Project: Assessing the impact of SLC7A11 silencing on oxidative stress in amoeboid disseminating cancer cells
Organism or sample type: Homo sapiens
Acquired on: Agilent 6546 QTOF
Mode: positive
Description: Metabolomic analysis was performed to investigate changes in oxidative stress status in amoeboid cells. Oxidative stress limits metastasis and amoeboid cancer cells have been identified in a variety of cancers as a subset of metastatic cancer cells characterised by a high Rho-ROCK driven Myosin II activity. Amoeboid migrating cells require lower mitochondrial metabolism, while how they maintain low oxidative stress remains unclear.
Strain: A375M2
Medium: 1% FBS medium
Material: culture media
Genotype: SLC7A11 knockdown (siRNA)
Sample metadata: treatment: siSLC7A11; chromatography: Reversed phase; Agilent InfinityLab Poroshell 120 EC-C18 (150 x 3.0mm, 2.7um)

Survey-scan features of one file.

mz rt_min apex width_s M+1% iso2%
633.207 7.86 5.9e3 10 - -
492.973 7.86 5.9e3 4 - -
350.117 7.88 9.2e3 10 - -
196.081 7.88 6.7e3 4 - -
444.140 7.90 1.9e4 6 31 -
486.121 7.90 1.9e4 9 22 -
180.086 7.90 1.1e4 7 - -
275.108 7.90 1.1e4 7 - -
251.075 7.90 1.1e4 7 - -
508.103 7.90 8.5e3 8 - -
320.078 7.90 6.9e3 9 - -
150.062 7.90 6.6e3 12 - -
519.172 7.90 6.3e3 7 - -
120.051 7.90 6.1e3 11 - -
262.163 7.90 5.9e3 6 - -
289.087 7.91 4.3e4 8 - -
107.055 7.91 3.9e4 13 - -
306.096 7.91 3.0e4 8 - -
657.150 7.91 2.9e4 6 26 -
651.134 7.91 2.7e4 6 22 13
269.054 7.91 2.6e4 8 - -
184.041 7.91 2.6e4 8 - -
104.048 7.91 2.2e4 12 - -
404.190 7.91 1.9e4 7 25 -
117.056 7.91 1.9e4 13 - -
260.088 7.91 1.7e4 8 - -
131.037 7.91 1.6e4 8 - -
494.144 7.91 1.6e4 8 43 27
527.020 7.91 1.2e4 8 - -
585.153 7.91 1.1e4 6 - -
673.116 7.91 1.1e4 5 - -
609.218 7.91 9.4e3 5 39 -
428.163 7.91 8.6e3 5 - -
146.059 7.91 8.2e3 14 - -
505.030 7.91 8.0e3 9 - -
893.040 7.91 7.8e3 4 - -
579.149 7.91 7.6e3 7 - -
122.079 7.91 7.1e3 7 - -
192.032 7.91 6.2e3 12 - -
186.057 7.93 4.5e4 8 12 -
521.006 7.93 4.4e4 9 16 9
202.051 7.93 2.7e4 8 - -
542.988 7.93 2.1e4 8 13 -
679.132 7.93 2.0e4 6 27 -
160.041 7.93 1.6e4 8 - -
429.231 7.93 1.5e4 12 24 -
336.150 7.93 1.5e4 8 - -
532.103 7.93 1.4e4 9 25 -
564.970 7.93 1.3e4 8 - -
549.004 7.93 1.2e4 8 - -
538.120 7.93 1.1e4 11 - -
635.394 7.93 1.1e4 5 - -
127.061 7.93 9.9e3 9 - -
570.987 7.93 9.5e3 9 - -
326.075 7.93 8.7e3 8 - -
558.954 7.93 7.8e3 9 - -
262.076 7.93 7.6e3 8 - -
827.095 7.93 6.8e3 5 - -
718.949 7.93 6.8e3 8 - -
784.894 7.93 6.5e3 7 - -
385.241 7.95 3.2e4 6 23 -
407.223 7.95 2.0e4 6 29 -
485.355 7.95 1.4e4 5 - -
405.170 7.95 1.1e4 6 - -
249.082 7.95 9.2e3 8 - -
223.049 7.95 7.8e3 8 - -
183.057 7.95 7.3e3 8 - -
696.969 7.95 7.0e3 9 - -
383.189 7.96 1.4e4 7 27 -
227.100 7.96 1.2e4 9 - -
329.060 7.96 8.1e3 6 - -
339.123 7.98 2.7e4 9 16 -
390.130 7.98 1.7e4 9 21 -
319.134 7.98 1.5e4 5 - -
292.076 7.98 1.0e4 7 - -
118.071 7.98 9.7e3 12 - -
190.052 7.98 7.9e3 7 - -
682.073 7.98 7.0e3 8 - -
810.322 7.98 6.8e3 12 - -
104.063 8.00 3.1e4 5 - -
512.127 8.00 1.7e4 7 - -
506.113 8.00 1.5e4 7 28 -
593.089 8.00 1.3e4 7 - -
599.104 8.00 1.2e4 7 - -
148.074 8.00 1.1e4 13 - -
200.090 8.00 1.0e4 8 - -
234.059 8.00 8.4e3 14 - -
534.187 8.01 4.1e4 10 34 11
210.048 8.01 4.0e4 10 12 -
204.031 8.01 3.7e4 12 - -
283.069 8.01 2.3e4 5 - -
518.209 8.01 2.2e4 10 44 25
101.038 8.01 2.0e4 12 - -
353.132 8.01 1.9e4 10 39 -
401.975 8.01 1.9e4 12 - -
391.091 8.01 1.5e4 9 - -
397.109 8.01 1.4e4 9 - -
567.052 8.01 1.3e4 10 24 -
364.017 8.01 1.3e4 12 34 -
106.064 8.01 1.2e4 12 - -
